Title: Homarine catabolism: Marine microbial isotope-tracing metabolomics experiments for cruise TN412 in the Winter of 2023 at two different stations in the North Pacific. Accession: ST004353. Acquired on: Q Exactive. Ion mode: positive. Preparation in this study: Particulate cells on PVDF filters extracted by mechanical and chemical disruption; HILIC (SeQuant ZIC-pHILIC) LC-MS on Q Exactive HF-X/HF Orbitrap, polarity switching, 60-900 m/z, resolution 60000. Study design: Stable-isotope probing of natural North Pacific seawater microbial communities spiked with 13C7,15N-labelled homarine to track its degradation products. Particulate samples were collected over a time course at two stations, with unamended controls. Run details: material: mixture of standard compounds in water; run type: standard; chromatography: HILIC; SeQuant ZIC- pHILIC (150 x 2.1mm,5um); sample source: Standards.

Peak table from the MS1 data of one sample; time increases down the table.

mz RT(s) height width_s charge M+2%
520.356 127 4.9e4 15 - -
243.207 127 3.8e4 7 - -
399.109 127 3.6e4 71 - -
219.048 127 3.0e4 33 - -
606.415 128 7.4e4 10 1 -
582.245 128 7.0e4 17 - -
227.212 128 3.7e4 7 - -
215.089 128 2.5e4 13 - -
561.357 129 1.2e5 9 1 -
110.061 129 4.4e4 8 - -
645.246 129 3.4e4 16 - -
193.095 130 7.7e4 27 - -
112.421 130 4.4e4 16 - -
215.071 131 4.7e4 13 - -
138.092 131 3.6e4 10 - -
244.264 131 2.7e4 15 - -
165.139 131 2.5e4 11 - -
181.026 132 4.1e4 5 - -
182.129 132 2.6e4 10 - -
111.081 132 2.6e4 7 - -
515.316 133 3.3e4 14 - -
213.094 133 2.9e4 14 - -
262.144 133 2.9e4 21 - -
101.071 134 1.7e5 27 - -
84.064 134 4.9e4 76 - -
126.103 134 3.3e4 12 - -
139.087 134 3.3e4 24 - -
127.112 135 2.6e4 31 - -
102.055 135 2.6e4 24 - -
265.070 136 5.5e4 6 - -
199.169 136 4.5e4 21 - -
369.135 136 4.5e4 10 - -
202.180 136 3.1e4 23 - -
89.080 136 3.0e4 72 - -
157.097 136 2.8e4 35 - -
139.112 136 2.7e4 8 - -
155.107 136 2.5e4 13 - -
151.097 136 1.3e5 4 - -
243.088 136 1.2e5 5 - -
193.134 136 1.0e5 5 - -
290.124 136 7.6e4 5 - -
230.248 136 7.2e4 21 - -
308.134 136 5.7e4 6 - -
250.051 136 5.2e4 26 - -
130.061 136 4.8e4 4 - -
112.421 136 4.4e4 8 - -
384.359 136 3.8e4 32 - -
89.060 136 3.2e4 27 - -
306.181 136 2.9e4 5 - -
336.129 137 1.7e5 6 1 -
261.121 137 1.6e5 5 - -
94.046 137 1.2e5 29 - -
165.114 137 7.4e4 9 - -
119.082 137 5.7e4 10 - -
315.301 137 5.3e4 30 - -
116.071 137 4.4e4 167 - -
241.004 137 4.3e4 30 - -
381.187 137 4.3e4 6 - -
204.124 137 2.8e4 7 - -
318.119 138 1.5e5 6 - -
256.166 138 7.6e4 10 - -
329.280 138 4.3e4 43 - -
206.140 138 4.2e4 4 - -
316.285 138 3.0e4 10 - -
191.111 138 3.0e4 25 - -
248.164 138 2.6e4 5 - -
352.072 138 2.6e4 27 - -
98.061 138 2.6e4 12 - -
61.040 139 2.1e5 110 - -
228.123 139 5.3e4 11 - -
154.086 139 4.6e4 6 - -
82.014 139 4.1e4 28 - -
199.181 139 3.7e4 13 - -
125.071 140 2.3e5 15 - -
142.086 140 2.2e5 6 - -
137.082 140 2.1e5 4 - -
140.082 140 2.0e5 4 - -
136.087 140 1.4e5 5 - -
149.082 140 1.0e5 6 - -
138.066 140 8.9e4 5 - -
152.082 140 8.1e4 4 - -
126.066 140 8.0e4 5 - -
97.992 140 7.9e4 31 - -
154.098 140 7.8e4 4 - -
106.087 140 7.7e4 115 - -
108.056 140 7.7e4 4 - -
109.076 140 6.7e4 21 - -
148.087 140 6.2e4 6 - -
135.067 140 4.4e4 6 - -
115.087 140 3.6e4 17 - -
96.056 140 3.6e4 12 - -
153.077 140 3.3e4 4 - -
84.045 140 3.3e4 17 - -
230.140 140 2.5e4 25 - -
143.082 140 2.4e4 10 - -
204.087 141 2.3e5 6 - -
186.076 141 7.7e4 7 - -
139.018 141 7.0e4 22 - -
226.937 141 4.5e4 30 - -
249.145 141 3.3e4 6 - -
